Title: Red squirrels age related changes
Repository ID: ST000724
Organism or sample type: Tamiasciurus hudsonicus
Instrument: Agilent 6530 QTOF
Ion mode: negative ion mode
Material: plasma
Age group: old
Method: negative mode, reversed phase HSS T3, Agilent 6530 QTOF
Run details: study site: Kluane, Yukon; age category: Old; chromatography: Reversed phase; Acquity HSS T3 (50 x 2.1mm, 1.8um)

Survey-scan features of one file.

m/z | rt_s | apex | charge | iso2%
160.842 | 29 | 1.0e4 | - | -
162.839 | 29 | 9.2e3 | - | -
197.808 | 29 | 3.3e3 | - | -
207.836 | 29 | 3.2e3 | - | -
164.836 | 29 | 2.7e3 | - | -
164.929 | 29 | 2.5e3 | - | -
195.810 | 29 | 2.3e3 | - | -
148.950 | 30 | 1.1e4 | 1 | 45
114.989 | 30 | 1.0e4 | 1 | 14
402.916 | 30 | 8.4e3 | 1 | 38
388.938 | 30 | 7.6e3 | 1 | -
322.941 | 30 | 4.7e3 | 1 | 41
376.911 | 30 | 3.5e3 | - | -
378.910 | 30 | 3.1e3 | - | -
516.897 | 30 | 3.0e3 | - | -
390.928 | 30 | 2.9e3 | - | -
246.959 | 30 | 2.9e3 | - | -
278.910 | 30 | 2.7e3 | - | -
252.901 | 30 | 2.5e3 | - | -
254.899 | 30 | 2.3e3 | - | -
377.911 | 30 | 1.8e3 | - | -
418.894 | 30 | 1.7e3 | - | -
517.900 | 30 | 1.7e3 | - | -
387.940 | 31 | 7.4e3 | - | -
244.962 | 31 | 2.8e3 | - | -
304.913 | 31 | 2.6e3 | - | -
340.946 | 31 | 1.0e4 | 1 | 34
216.937 | 31 | 4.4e3 | - | -
356.923 | 31 | 4.1e3 | - | -
259.078 | 31 | 2.5e3 | - | -
245.063 | 31 | 2.5e3 | - | -
538.888 | 31 | 2.2e3 | - | -
476.921 | 32 | 7.3e3 | - | -
242.942 | 32 | 4.8e3 | - | -
352.912 | 32 | 4.0e3 | - | -
313.051 | 32 | 2.8e3 | - | -
381.037 | 32 | 2.6e3 | - | -
560.886 | 32 | 2.5e3 | - | -
327.065 | 32 | 2.2e3 | - | -
556.877 | 32 | 2.1e3 | - | -
